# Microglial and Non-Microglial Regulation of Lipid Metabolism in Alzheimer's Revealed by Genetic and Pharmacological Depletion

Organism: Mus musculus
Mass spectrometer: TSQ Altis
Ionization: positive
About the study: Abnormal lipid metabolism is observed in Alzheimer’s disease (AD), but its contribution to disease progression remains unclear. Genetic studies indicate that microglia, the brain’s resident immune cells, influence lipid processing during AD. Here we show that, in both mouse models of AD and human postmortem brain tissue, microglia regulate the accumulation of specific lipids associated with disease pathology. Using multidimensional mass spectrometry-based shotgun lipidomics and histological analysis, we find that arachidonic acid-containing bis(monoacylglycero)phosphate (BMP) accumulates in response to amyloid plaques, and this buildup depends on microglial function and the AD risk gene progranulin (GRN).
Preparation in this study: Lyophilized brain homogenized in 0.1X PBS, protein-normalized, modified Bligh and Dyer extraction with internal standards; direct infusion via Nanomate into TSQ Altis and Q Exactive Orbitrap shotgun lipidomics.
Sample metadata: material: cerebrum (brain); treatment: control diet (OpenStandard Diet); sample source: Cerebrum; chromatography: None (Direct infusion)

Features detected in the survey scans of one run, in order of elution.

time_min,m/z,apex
5.85,863.1,2.5e5
5.85,902.0,2.5e5
5.85,966.4,2.1e5
5.85,908.6,2.0e5
5.85,991.4,2.0e5
5.85,644.8,1.8e5
5.86,732.6,8.7e5
5.86,918.7,3.2e5
5.86,727.7,2.7e5
5.86,861.0,2.6e5
5.86,945.5,2.3e5
5.86,873.8,2.2e5
5.86,626.5,1.7e5
5.88,710.6,1.1e6
5.88,650.5,2.1e5
5.88,971.4,2.0e5
5.88,639.9,1.7e5
5.89,746.6,1.5e6
5.89,904.8,3.9e5
5.89,643.6,3.0e5
5.89,908.9,2.4e5
5.89,877.2,2.3e5
5.89,975.3,2.1e5
5.89,924.2,1.8e5
5.91,670.5,6.6e5
5.91,829.2,3.5e5
5.91,893.7,2.8e5
5.91,881.6,2.7e5
5.91,705.2,2.6e5
5.91,702.1,2.4e5
5.91,607.4,2.1e5
5.91,665.8,1.7e5
5.92,713.5,7.3e5
5.92,876.6,4.3e5
5.92,971.8,2.6e5
5.92,651.9,2.0e5
5.92,986.3,1.9e5
5.93,622.4,3.9e5
5.93,691.1,2.8e5
5.93,618.9,2.6e5
